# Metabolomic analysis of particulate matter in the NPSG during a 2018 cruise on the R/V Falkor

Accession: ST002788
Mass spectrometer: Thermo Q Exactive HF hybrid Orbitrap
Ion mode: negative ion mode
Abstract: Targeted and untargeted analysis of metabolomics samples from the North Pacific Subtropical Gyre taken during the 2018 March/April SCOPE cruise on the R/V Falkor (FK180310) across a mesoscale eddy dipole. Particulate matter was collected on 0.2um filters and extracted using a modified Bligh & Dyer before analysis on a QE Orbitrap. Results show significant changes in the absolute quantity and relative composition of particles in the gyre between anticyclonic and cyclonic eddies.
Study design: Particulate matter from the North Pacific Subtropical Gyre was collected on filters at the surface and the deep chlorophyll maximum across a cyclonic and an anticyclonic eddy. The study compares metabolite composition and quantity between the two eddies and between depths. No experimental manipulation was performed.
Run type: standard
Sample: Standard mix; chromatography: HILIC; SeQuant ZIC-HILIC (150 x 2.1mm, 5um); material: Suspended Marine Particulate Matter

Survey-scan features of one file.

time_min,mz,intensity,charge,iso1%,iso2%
21.42,343.896,3.4e5,-,-,-
21.42,603.302,2.3e5,-,-,-
21.42,845.223,2.3e5,-,-,-
21.42,76.969,2.2e5,-,-,-
21.42,185.975,2.1e5,-,-,-
21.42,720.768,2.0e5,-,-,-
21.42,392.887,1.7e5,-,-,-
21.43,503.824,5.1e5,-,-,-
21.43,183.983,4.7e5,-,-,-
21.43,124.000,4.4e5,-,-,-
21.43,825.228,4.2e5,-,-,-
21.43,661.450,4.1e5,-,-,-
21.43,855.721,3.5e5,-,-,-
21.43,246.942,3.1e5,-,-,-
21.43,292.913,2.7e5,-,-,-
21.43,168.961,2.3e5,-,-,-
21.43,273.925,2.2e5,-,-,-
21.43,505.834,2.2e5,-,-,-
21.43,311.930,1.6e5,-,-,-
21.45,190.943,5.4e5,-,-,-
21.45,123.970,4.3e5,-,-,-
21.45,186.078,3.7e5,-,-,-
21.45,161.975,3.6e5,-,-,-
21.45,315.402,3.4e5,-,-,-
21.45,227.322,3.3e5,-,-,-
21.45,795.405,3.2e5,-,-,-
21.45,189.078,3.1e5,-,-,-
21.45,173.046,2.9e5,-,-,-
21.45,146.071,2.8e5,-,-,-
21.45,135.055,2.4e5,-,-,-
21.45,216.089,2.3e5,-,-,-
21.45,684.108,2.3e5,-,-,-
21.45,403.877,1.7e5,-,-,-
21.45,190.073,1.6e5,-,-,-
21.46,767.415,5.9e5,-,-,-
21.46,82.040,5.0e5,-,-,-
21.46,175.062,4.9e5,-,-,-
21.46,111.055,4.2e5,-,-,-
21.46,523.821,3.9e5,-,-,-
21.46,177.946,2.9e5,-,-,-
